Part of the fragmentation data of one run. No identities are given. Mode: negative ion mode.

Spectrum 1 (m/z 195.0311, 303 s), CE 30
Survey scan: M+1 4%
VERY STRONG (above 50% of base peak): m/z 160.8403 / 89.0035
STRONG (15-50%): m/z 130.9910 / 116.9982 / 193.0149 / 61.0088 / 195.0305
MEDIUM (4-15%): m/z 190.9991 / 92.9276 / 165.8919

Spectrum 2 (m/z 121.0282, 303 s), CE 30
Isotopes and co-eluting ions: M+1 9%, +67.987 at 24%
VERY STRONG (above 50% of base peak): m/z 121.0281
MEDIUM (4-15%): m/z 71.6788
WEAK (below 4%): m/z 106.8514 / 111.3689 / 60.8045 / 59.1607 / 59.3471

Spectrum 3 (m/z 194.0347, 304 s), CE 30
VERY STRONG (above 50% of base peak): m/z 130.9910 / 89.0042
STRONG (15-50%): m/z 116.9994 / 61.0087 / 191.0016 / 88.0075 / 92.9276 / 158.8450 / 164.0370 / 134.0246

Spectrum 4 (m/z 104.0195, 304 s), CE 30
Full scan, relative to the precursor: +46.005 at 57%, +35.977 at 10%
VERY STRONG (above 50% of base peak): m/z 64.2102 / 92.8079

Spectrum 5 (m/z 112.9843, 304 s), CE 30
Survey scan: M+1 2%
VERY STRONG (above 50% of base peak): m/z 68.9943
MEDIUM (4-15%): m/z 112.9850

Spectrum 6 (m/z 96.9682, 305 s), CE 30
VERY STRONG (above 50% of base peak): m/z 78.9574
MEDIUM (4-15%): m/z 79.9556

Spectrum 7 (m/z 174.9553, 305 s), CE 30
VERY STRONG (above 50% of base peak): m/z 146.9608
STRONG (15-50%): m/z 101.0035
MEDIUM (4-15%): m/z 100.0078 / 118.9651 / 146.0256 / 130.9427 / 145.0302

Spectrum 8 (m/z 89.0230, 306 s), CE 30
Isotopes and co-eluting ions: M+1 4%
VERY STRONG (above 50% of base peak): m/z 89.0233
MEDIUM (4-15%): m/z 70.9301
WEAK (below 4%): m/z 59.0125 / 87.0067

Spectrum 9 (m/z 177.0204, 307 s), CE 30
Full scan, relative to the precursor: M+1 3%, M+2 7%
VERY STRONG (above 50% of base peak): m/z 101.0037
STRONG (15-50%): m/z 78.9576 / 175.0040 / 141.8674 / 100.0079
MEDIUM (4-15%): m/z 146.0257 / 158.9250 / 113.0007 / 92.9947 / 131.0137

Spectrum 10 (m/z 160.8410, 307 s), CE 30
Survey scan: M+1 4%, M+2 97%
VERY STRONG (above 50% of base peak): m/z 160.8404
STRONG (15-50%): m/z 101.0037
MEDIUM (4-15%): m/z 100.0068 / 132.9800 / 99.0434 / 72.9916
WEAK (below 4%): m/z 87.0067 / 158.8431 / 71.0123 / 131.9835

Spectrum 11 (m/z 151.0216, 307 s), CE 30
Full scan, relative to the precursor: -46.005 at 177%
VERY STRONG (above 50% of base peak): m/z 105.0157
STRONG (15-50%): m/z 104.0196 / 130.9910
MEDIUM (4-15%): m/z 122.9514 / 78.9847 / 89.1110

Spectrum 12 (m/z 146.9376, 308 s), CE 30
VERY STRONG (above 50% of base peak): m/z 71.2262
STRONG (15-50%): m/z 101.0036 / 102.9472 / 90.3298 / 96.4012 / 114.1257

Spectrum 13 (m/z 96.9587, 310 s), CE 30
VERY STRONG (above 50% of base peak): m/z 96.9584 / 78.9574
MEDIUM (4-15%): m/z 79.9556

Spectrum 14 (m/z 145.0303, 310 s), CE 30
VERY STRONG (above 50% of base peak): m/z 145.0302
STRONG (15-50%): m/z 87.0244 / 101.0036
MEDIUM (4-15%): m/z 142.1884 / 93.9030 / 67.0366

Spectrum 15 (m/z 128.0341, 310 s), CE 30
VERY STRONG (above 50% of base peak): m/z 128.0343
STRONG (15-50%): m/z 72.9373 / 51.8431 / 106.6976 / 78.7999 / 59.8415 / 54.4952 / 50.8162

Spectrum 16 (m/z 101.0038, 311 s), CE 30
VERY STRONG (above 50% of base peak): m/z 101.0039
MEDIUM (4-15%): m/z 72.6674 / 71.1891 / 78.4943 / 54.3171 / 93.5956

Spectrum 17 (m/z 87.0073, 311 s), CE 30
VERY STRONG (above 50% of base peak): m/z 87.0075
STRONG (15-50%): m/z 72.9367 / 69.9610 / 61.0512

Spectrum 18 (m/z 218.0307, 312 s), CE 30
VERY STRONG (above 50% of base peak): m/z 218.0311
MEDIUM (4-15%): m/z 112.9838 / 159.8581 / 127.8684 / 68.9943
WEAK (below 4%): m/z 87.0052 / 83.0488 / 131.0123 / 173.0249 / 86.0093

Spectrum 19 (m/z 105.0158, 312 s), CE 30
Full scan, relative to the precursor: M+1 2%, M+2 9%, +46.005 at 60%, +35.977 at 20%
VERY STRONG (above 50% of base peak): m/z 105.0179 / 72.9379 / 59.7205 / 74.8285
STRONG (15-50%): m/z 58.4871

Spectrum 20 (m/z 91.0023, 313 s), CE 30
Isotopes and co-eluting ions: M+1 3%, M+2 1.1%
VERY STRONG (above 50% of base peak): m/z 72.5090 / 73.2603 / 83.0409 / 77.0681

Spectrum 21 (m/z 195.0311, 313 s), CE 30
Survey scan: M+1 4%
VERY STRONG (above 50% of base peak): m/z 160.8404
STRONG (15-50%): m/z 130.9910 / 89.0034
MEDIUM (4-15%): m/z 193.0159 / 61.0088 / 116.9995 / 190.9991 / 92.9276 / 195.0302
WEAK (below 4%): m/z 158.8450

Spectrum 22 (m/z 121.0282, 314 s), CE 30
VERY STRONG (above 50% of base peak): m/z 121.0281
MEDIUM (4-15%): m/z 71.6793
WEAK (below 4%): m/z 90.4545 / 85.0326 / 53.7609

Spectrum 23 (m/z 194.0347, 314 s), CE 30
VERY STRONG (above 50% of base peak): m/z 130.9910 / 89.0041
STRONG (15-50%): m/z 158.8449 / 162.8386 / 88.0075 / 61.0087 / 190.9991 / 116.9994 / 92.9276 / 90.9321

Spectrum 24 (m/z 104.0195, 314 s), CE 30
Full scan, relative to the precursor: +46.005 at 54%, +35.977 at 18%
VERY STRONG (above 50% of base peak): m/z 72.9390 / 63.8220 / 68.8933

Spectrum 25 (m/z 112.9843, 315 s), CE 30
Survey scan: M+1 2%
VERY STRONG (above 50% of base peak): m/z 68.9943
MEDIUM (4-15%): m/z 112.9848

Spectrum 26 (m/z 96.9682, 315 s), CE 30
VERY STRONG (above 50% of base peak): m/z 78.9574
MEDIUM (4-15%): m/z 79.9557

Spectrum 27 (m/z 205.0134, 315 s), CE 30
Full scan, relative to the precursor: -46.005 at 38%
VERY STRONG (above 50% of base peak): m/z 159.0082
STRONG (15-50%): m/z 158.0108 / 131.0124 / 157.8620
MEDIUM (4-15%): m/z 125.8717 / 130.0165 / 161.8487 / 160.8423 / 176.9704 / 101.0036

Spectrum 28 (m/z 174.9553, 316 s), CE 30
VERY STRONG (above 50% of base peak): m/z 146.9608
STRONG (15-50%): m/z 101.0036
MEDIUM (4-15%): m/z 100.0077 / 146.0258 / 118.9648
WEAK (below 4%): m/z 145.0285 / 160.9759 / 130.9427 / 130.0181 / 75.0075

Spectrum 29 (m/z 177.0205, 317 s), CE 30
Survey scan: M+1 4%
VERY STRONG (above 50% of base peak): m/z 101.0036
STRONG (15-50%): m/z 78.9575 / 141.8672 / 175.0036 / 146.0257
MEDIUM (4-15%): m/z 100.0077 / 158.9247 / 92.9947 / 131.0150 / 113.0008

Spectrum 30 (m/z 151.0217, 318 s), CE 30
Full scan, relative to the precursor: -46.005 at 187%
VERY STRONG (above 50% of base peak): m/z 105.0157
MEDIUM (4-15%): m/z 104.0196 / 130.9924 / 146.9525 / 53.9311

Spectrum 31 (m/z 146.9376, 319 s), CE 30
VERY STRONG (above 50% of base peak): m/z 102.9472
STRONG (15-50%): m/z 60.0290 / 51.0075 / 50.0788

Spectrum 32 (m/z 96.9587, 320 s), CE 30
VERY STRONG (above 50% of base peak): m/z 96.9584 / 78.9574
MEDIUM (4-15%): m/z 79.9558

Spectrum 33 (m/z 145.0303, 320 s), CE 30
VERY STRONG (above 50% of base peak): m/z 145.0298
STRONG (15-50%): m/z 101.0036 / 87.0244 / 71.2530
MEDIUM (4-15%): m/z 105.5487 / 70.5896 / 128.3911

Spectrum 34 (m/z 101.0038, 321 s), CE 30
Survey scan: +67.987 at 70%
VERY STRONG (above 50% of base peak): m/z 101.0035
STRONG (15-50%): m/z 71.5403
MEDIUM (4-15%): m/z 57.0333 / 84.1691 / 54.3171 / 74.7297 / 63.9460

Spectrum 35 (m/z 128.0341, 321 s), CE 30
VERY STRONG (above 50% of base peak): m/z 128.0345
STRONG (15-50%): m/z 63.3947 / 71.2011 / 71.5891 / 124.1997 / 58.0589 / 63.5631

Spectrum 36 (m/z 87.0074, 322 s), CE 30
VERY STRONG (above 50% of base peak): m/z 87.0076
STRONG (15-50%): m/z 71.0378 / 67.2615

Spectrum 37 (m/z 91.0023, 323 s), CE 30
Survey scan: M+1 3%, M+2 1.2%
VERY STRONG (above 50% of base peak): m/z 72.0637 / 84.0732 / 67.2061 / 75.8876 / 65.6139 / 71.4932

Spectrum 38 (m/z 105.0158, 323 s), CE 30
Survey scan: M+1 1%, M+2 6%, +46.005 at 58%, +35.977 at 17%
VERY STRONG (above 50% of base peak): m/z 105.0179 / 72.9916
STRONG (15-50%): m/z 85.9692 / 60.8234 / 70.6910

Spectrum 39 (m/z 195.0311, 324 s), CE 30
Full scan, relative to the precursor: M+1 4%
VERY STRONG (above 50% of base peak): m/z 160.8404
STRONG (15-50%): m/z 130.9910
MEDIUM (4-15%): m/z 89.0035 / 61.0087 / 116.9984 / 193.0159 / 190.9998 / 195.0302 / 92.9276
WEAK (below 4%): m/z 165.8919

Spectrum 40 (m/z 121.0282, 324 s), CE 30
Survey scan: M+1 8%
VERY STRONG (above 50% of base peak): m/z 121.0281
MEDIUM (4-15%): m/z 71.6782
WEAK (below 4%): m/z 86.7356 / 51.2046 / 100.5784

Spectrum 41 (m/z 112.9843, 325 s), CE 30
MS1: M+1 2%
VERY STRONG (above 50% of base peak): m/z 68.9944
MEDIUM (4-15%): m/z 112.9838

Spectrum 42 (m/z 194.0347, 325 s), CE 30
VERY STRONG (above 50% of base peak): m/z 130.9910 / 89.0033 / 158.8454
STRONG (15-50%): m/z 162.8373 / 190.9986 / 116.9994 / 61.0087 / 92.9276 / 90.9321 / 88.0075

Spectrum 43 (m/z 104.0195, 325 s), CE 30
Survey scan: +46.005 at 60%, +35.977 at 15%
VERY STRONG (above 50% of base peak): m/z 57.0333 / 72.9916 / 93.5973 / 51.4747 / 97.3982 / 55.7043 / 54.8237 / 70.1540

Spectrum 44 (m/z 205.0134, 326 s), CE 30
VERY STRONG (above 50% of base peak): m/z 159.0083
STRONG (15-50%): m/z 158.0109 / 131.0122
MEDIUM (4-15%): m/z 157.8622 / 130.0168 / 125.8718 / 161.8492
WEAK (below 4%): m/z 160.8403 / 161.0243 / 164.9958

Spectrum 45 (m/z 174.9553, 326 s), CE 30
VERY STRONG (above 50% of base peak): m/z 146.9594
STRONG (15-50%): m/z 101.0036
MEDIUM (4-15%): m/z 118.9648 / 100.0079 / 146.0260
WEAK (below 4%): m/z 130.9427 / 145.0285

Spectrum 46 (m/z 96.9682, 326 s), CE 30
VERY STRONG (above 50% of base peak): m/z 78.9574
MEDIUM (4-15%): m/z 79.9558
WEAK (below 4%): m/z 70.7226

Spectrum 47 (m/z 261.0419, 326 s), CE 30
VERY STRONG (above 50% of base peak): m/z 130.0166 / 131.0123
STRONG (15-50%): m/z 129.0199 / 218.0312 / 217.0363
MEDIUM (4-15%): m/z 261.0426 / 243.0309 / 244.0257
WEAK (below 4%): m/z 219.0269 / 64.9500

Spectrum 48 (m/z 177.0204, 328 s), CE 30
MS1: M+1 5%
VERY STRONG (above 50% of base peak): m/z 101.0036
STRONG (15-50%): m/z 78.9574 / 175.0039 / 141.8670
MEDIUM (4-15%): m/z 146.0257 / 100.0078 / 158.9248 / 113.0007 / 131.0138 / 92.9946

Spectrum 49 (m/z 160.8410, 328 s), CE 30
VERY STRONG (above 50% of base peak): m/z 160.8404
STRONG (15-50%): m/z 101.0037
MEDIUM (4-15%): m/z 100.0078 / 72.9916 / 99.0434 / 132.9800
WEAK (below 4%): m/z 59.0125 / 57.0333 / 116.9274 / 131.9835

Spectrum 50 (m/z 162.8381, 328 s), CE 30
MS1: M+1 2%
VERY STRONG (above 50% of base peak): m/z 162.8380
STRONG (15-50%): m/z 118.9907
MEDIUM (4-15%): m/z 133.0295
WEAK (below 4%): m/z 142.9911 / 103.0196 / 101.0036 / 92.9939 / 63.9732 / 58.9927 / 80.9640

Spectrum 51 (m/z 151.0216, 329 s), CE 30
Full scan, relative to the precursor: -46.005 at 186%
VERY STRONG (above 50% of base peak): m/z 105.0158
STRONG (15-50%): m/z 104.0196
MEDIUM (4-15%): m/z 130.9924 / 122.9501 / 89.0034 / 54.9680 / 67.8806

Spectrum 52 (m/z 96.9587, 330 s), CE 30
VERY STRONG (above 50% of base peak): m/z 96.9584 / 78.9574
MEDIUM (4-15%): m/z 79.9557

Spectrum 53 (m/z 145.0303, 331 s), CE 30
VERY STRONG (above 50% of base peak): m/z 145.0299
STRONG (15-50%): m/z 87.0244 / 101.0036

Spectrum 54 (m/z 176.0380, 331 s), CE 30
VERY STRONG (above 50% of base peak): m/z 101.0036
STRONG (15-50%): m/z 98.0598 / 100.0077 / 146.0258 / 146.9594 / 78.9574
MEDIUM (4-15%): m/z 176.0362 / 131.0140 / 158.9248 / 92.9947

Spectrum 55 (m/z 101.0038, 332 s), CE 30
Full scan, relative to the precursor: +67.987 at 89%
VERY STRONG (above 50% of base peak): m/z 101.0036
MEDIUM (4-15%): m/z 76.4494 / 54.8349 / 72.1735 / 94.4056 / 59.0469 / 60.1036 / 56.6322 / 75.6355

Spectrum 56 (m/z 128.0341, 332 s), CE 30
VERY STRONG (above 50% of base peak): m/z 128.0345 / 122.3125
STRONG (15-50%): m/z 81.5839 / 100.0866

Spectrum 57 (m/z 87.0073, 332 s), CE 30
VERY STRONG (above 50% of base peak): m/z 87.0075 / 71.3232
STRONG (15-50%): m/z 56.5474

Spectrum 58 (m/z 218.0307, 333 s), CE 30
VERY STRONG (above 50% of base peak): m/z 218.0311
MEDIUM (4-15%): m/z 112.9838 / 159.8581 / 87.0052
WEAK (below 4%): m/z 71.1004 / 68.9943 / 127.8684 / 130.0167 / 145.0500 / 173.0249

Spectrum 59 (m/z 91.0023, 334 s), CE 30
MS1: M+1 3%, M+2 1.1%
VERY STRONG (above 50% of base peak): m/z 72.0637 / 66.1812 / 66.4311

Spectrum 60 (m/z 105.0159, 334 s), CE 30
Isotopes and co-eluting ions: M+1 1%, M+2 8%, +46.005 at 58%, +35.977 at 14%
VERY STRONG (above 50% of base peak): m/z 70.9930 / 105.0179
STRONG (15-50%): m/z 72.9916 / 55.0566

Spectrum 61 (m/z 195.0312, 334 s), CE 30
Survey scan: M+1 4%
VERY STRONG (above 50% of base peak): m/z 160.8404
STRONG (15-50%): m/z 130.9910 / 89.0034
MEDIUM (4-15%): m/z 116.9981 / 190.9986 / 92.9277 / 61.0088 / 193.0152 / 195.0302
WEAK (below 4%): m/z 165.8919

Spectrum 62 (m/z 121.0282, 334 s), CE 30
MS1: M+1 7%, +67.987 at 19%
VERY STRONG (above 50% of base peak): m/z 121.0281
MEDIUM (4-15%): m/z 71.9727
WEAK (below 4%): m/z 91.0440 / 108.0207

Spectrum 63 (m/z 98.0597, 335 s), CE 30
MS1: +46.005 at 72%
VERY STRONG (above 50% of base peak): m/z 78.9574
STRONG (15-50%): m/z 98.0598
MEDIUM (4-15%): m/z 71.0492 / 54.9286

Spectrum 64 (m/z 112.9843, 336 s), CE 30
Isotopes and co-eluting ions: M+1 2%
VERY STRONG (above 50% of base peak): m/z 68.9943
MEDIUM (4-15%): m/z 112.9840

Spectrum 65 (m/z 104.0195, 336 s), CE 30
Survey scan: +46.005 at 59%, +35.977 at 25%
VERY STRONG (above 50% of base peak): m/z 71.3873
STRONG (15-50%): m/z 72.5747 / 59.8257 / 73.1415 / 75.9943

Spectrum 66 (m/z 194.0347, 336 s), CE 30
VERY STRONG (above 50% of base peak): m/z 130.9909 / 89.0035
STRONG (15-50%): m/z 61.0088 / 116.9983 / 162.8380 / 92.9276 / 190.9991 / 158.8450 / 90.9321 / 88.0075

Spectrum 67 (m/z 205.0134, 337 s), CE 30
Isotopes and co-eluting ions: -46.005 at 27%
VERY STRONG (above 50% of base peak): m/z 159.0084
STRONG (15-50%): m/z 158.0109 / 131.0123
MEDIUM (4-15%): m/z 130.0168 / 157.8616 / 125.8719 / 161.8492
WEAK (below 4%): m/z 161.0224 / 175.0194 / 160.8403

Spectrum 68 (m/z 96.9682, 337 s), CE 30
VERY STRONG (above 50% of base peak): m/z 78.9575
MEDIUM (4-15%): m/z 79.9563

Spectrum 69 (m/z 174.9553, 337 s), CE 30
VERY STRONG (above 50% of base peak): m/z 146.9609
STRONG (15-50%): m/z 98.0597 / 101.0035
MEDIUM (4-15%): m/z 100.0078 / 118.9647 / 146.0259 / 160.9759
WEAK (below 4%): m/z 145.0285 / 131.0152 / 130.8745

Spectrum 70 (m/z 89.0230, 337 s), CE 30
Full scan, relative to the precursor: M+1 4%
VERY STRONG (above 50% of base peak): m/z 89.0233
MEDIUM (4-15%): m/z 59.0120
WEAK (below 4%): m/z 71.0123 / 60.9915

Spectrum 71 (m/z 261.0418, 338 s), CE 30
VERY STRONG (above 50% of base peak): m/z 130.0167 / 131.0123
STRONG (15-50%): m/z 218.0312 / 129.0199 / 217.0330
MEDIUM (4-15%): m/z 261.0435 / 243.0304 / 244.0293 / 213.1229 / 219.0269

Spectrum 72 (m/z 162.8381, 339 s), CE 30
VERY STRONG (above 50% of base peak): m/z 162.8380
STRONG (15-50%): m/z 118.9917
MEDIUM (4-15%): m/z 133.0295 / 120.0441 / 101.0036
WEAK (below 4%): m/z 142.9911 / 103.0196 / 87.0244 / 72.9384 / 161.0243

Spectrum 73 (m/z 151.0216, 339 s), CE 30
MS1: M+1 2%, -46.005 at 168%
VERY STRONG (above 50% of base peak): m/z 105.0159
MEDIUM (4-15%): m/z 104.0196 / 130.9910 / 89.0042

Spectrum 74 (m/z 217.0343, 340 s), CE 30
VERY STRONG (above 50% of base peak): m/z 217.0332
MEDIUM (4-15%): m/z 112.9837 / 159.8581 / 86.0093
WEAK (below 4%): m/z 127.8684 / 189.0191 / 199.0597 / 188.0224 / 171.9441 / 68.9943

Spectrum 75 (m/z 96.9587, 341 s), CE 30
VERY STRONG (above 50% of base peak): m/z 96.9584 / 78.9574
WEAK (below 4%): m/z 79.9556

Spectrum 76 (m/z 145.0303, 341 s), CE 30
VERY STRONG (above 50% of base peak): m/z 145.0305
STRONG (15-50%): m/z 87.0244
MEDIUM (4-15%): m/z 108.9660 / 117.9668 / 101.0711 / 90.8819

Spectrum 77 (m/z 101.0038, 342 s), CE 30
VERY STRONG (above 50% of base peak): m/z 101.0037
STRONG (15-50%): m/z 72.1764
MEDIUM (4-15%): m/z 84.7366 / 57.0333 / 66.9014

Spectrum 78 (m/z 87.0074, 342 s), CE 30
VERY STRONG (above 50% of base peak): m/z 87.0075
STRONG (15-50%): m/z 85.3533 / 54.4941 / 53.5265 / 79.4522 / 81.7393

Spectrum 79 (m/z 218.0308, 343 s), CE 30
VERY STRONG (above 50% of base peak): m/z 218.0311
MEDIUM (4-15%): m/z 112.9849 / 87.0052 / 68.9943
WEAK (below 4%): m/z 159.8581 / 127.8697 / 71.1021 / 86.0085 / 187.8708 / 201.0160

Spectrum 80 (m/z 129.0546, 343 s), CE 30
VERY STRONG (above 50% of base peak): m/z 71.8656 / 127.1487 / 98.2415 / 112.6768 / 80.4578

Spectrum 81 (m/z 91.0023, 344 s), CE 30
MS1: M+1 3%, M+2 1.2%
VERY STRONG (above 50% of base peak): m/z 71.7652 / 71.0089 / 75.5726 / 59.2060 / 54.9463 / 50.5380 / 51.3087 / 52.6261 / 55.5363

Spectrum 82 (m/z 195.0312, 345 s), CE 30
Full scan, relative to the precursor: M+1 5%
VERY STRONG (above 50% of base peak): m/z 160.8404
STRONG (15-50%): m/z 130.9910 / 89.0035
MEDIUM (4-15%): m/z 92.9278 / 61.0088 / 116.9994 / 165.8919 / 193.0154 / 195.0302 / 190.9991

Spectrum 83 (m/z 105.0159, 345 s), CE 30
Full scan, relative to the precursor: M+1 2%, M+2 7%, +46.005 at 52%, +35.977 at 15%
VERY STRONG (above 50% of base peak): m/z 105.0179 / 93.6635 / 52.3689 / 95.0650 / 89.7810 / 98.7719 / 61.8743

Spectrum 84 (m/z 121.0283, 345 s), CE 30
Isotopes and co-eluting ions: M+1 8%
VERY STRONG (above 50% of base peak): m/z 121.0282
MEDIUM (4-15%): m/z 71.6782
WEAK (below 4%): m/z 89.8868 / 56.3856 / 89.0321

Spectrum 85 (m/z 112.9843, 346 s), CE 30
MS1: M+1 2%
VERY STRONG (above 50% of base peak): m/z 68.9943
MEDIUM (4-15%): m/z 112.9848

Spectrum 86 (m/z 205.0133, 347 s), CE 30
VERY STRONG (above 50% of base peak): m/z 159.0084
STRONG (15-50%): m/z 158.0108 / 131.0122
MEDIUM (4-15%): m/z 157.8622 / 130.0165 / 125.8722 / 161.8492
WEAK (below 4%): m/z 161.0224 / 101.0036 / 205.0132

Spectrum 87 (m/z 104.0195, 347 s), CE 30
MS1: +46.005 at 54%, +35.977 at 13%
VERY STRONG (above 50% of base peak): m/z 99.0453 / 73.9033 / 85.9631

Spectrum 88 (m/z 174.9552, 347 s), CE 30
VERY STRONG (above 50% of base peak): m/z 146.9594
STRONG (15-50%): m/z 101.0037
MEDIUM (4-15%): m/z 174.9555 / 100.0079 / 118.9646 / 146.0259 / 160.9759
WEAK (below 4%): m/z 131.0137 / 145.0285 / 154.9915

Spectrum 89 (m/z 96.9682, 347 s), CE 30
VERY STRONG (above 50% of base peak): m/z 78.9574
MEDIUM (4-15%): m/z 79.9557

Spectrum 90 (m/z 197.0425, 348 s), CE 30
VERY STRONG (above 50% of base peak): m/z 162.8381 / 129.0547
STRONG (15-50%): m/z 160.8403
MEDIUM (4-15%): m/z 103.9191 / 152.9045 / 130.0575
WEAK (below 4%): m/z 80.9640 / 141.9491 / 140.9502 / 96.9602

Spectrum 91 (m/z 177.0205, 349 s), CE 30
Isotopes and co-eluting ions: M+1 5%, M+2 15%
VERY STRONG (above 50% of base peak): m/z 101.0036
STRONG (15-50%): m/z 78.9573 / 141.8672 / 175.0038
MEDIUM (4-15%): m/z 92.9947 / 158.9249 / 146.0258 / 113.0012 / 100.0078 / 131.0137

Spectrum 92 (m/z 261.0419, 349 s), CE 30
VERY STRONG (above 50% of base peak): m/z 130.0167 / 131.0123
STRONG (15-50%): m/z 129.0199 / 218.0309
MEDIUM (4-15%): m/z 217.0326 / 243.0315 / 261.0438 / 244.0252
WEAK (below 4%): m/z 242.0349 / 219.0269

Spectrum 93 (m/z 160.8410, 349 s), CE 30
VERY STRONG (above 50% of base peak): m/z 160.8404
STRONG (15-50%): m/z 101.0037
MEDIUM (4-15%): m/z 132.9800 / 99.0434 / 129.0546 / 72.9916 / 100.0078
WEAK (below 4%): m/z 59.0125 / 57.0329 / 116.9274

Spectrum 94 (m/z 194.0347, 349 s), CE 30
VERY STRONG (above 50% of base peak): m/z 130.9911 / 89.0033
STRONG (15-50%): m/z 162.8382 / 158.8450 / 116.9994 / 61.0087 / 88.0075 / 92.9276 / 190.9991 / 90.9321

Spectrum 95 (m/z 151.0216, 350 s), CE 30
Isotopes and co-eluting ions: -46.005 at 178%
VERY STRONG (above 50% of base peak): m/z 105.0158
STRONG (15-50%): m/z 104.0196
MEDIUM (4-15%): m/z 130.9924 / 71.8789 / 137.1131 / 89.0042 / 63.9455

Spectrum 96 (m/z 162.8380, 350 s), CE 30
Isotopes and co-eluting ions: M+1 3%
VERY STRONG (above 50% of base peak): m/z 162.8380
STRONG (15-50%): m/z 118.9918
MEDIUM (4-15%): m/z 142.9911 / 120.0441
WEAK (below 4%): m/z 92.9939 / 87.0244 / 103.0196 / 101.0036 / 73.0153 / 134.8496

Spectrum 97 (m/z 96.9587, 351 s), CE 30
VERY STRONG (above 50% of base peak): m/z 96.9584 / 78.9574
WEAK (below 4%): m/z 79.9556 / 71.2268

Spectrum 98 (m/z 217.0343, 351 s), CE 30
VERY STRONG (above 50% of base peak): m/z 217.0330
MEDIUM (4-15%): m/z 112.9837 / 86.0085 / 159.8581 / 127.8684 / 130.0153 / 87.0067
WEAK (below 4%): m/z 99.9244 / 189.0191 / 72.9361

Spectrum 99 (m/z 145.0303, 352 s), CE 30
VERY STRONG (above 50% of base peak): m/z 145.0300
STRONG (15-50%): m/z 101.0036 / 87.0244

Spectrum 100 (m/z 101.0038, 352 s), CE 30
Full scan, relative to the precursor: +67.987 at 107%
VERY STRONG (above 50% of base peak): m/z 101.0036
STRONG (15-50%): m/z 71.1573 / 57.0329 / 66.4373
MEDIUM (4-15%): m/z 70.9715 / 80.6072

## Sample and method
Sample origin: Homo sapiens
Acquired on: Agilent 6545 QTOF
Preparation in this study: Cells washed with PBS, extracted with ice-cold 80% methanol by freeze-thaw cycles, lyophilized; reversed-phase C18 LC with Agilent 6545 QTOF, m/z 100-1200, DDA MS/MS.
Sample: material: breast cancer cells; strain: MDA-MB-231; genotype: KDM2B knockdown (shKDM2B); extract: 80% methanol; chromatography: Reversed phase; Agilent InfityLab Poroshell 120 SB-C18 (100 x 2.1mm, 2.7um)
Data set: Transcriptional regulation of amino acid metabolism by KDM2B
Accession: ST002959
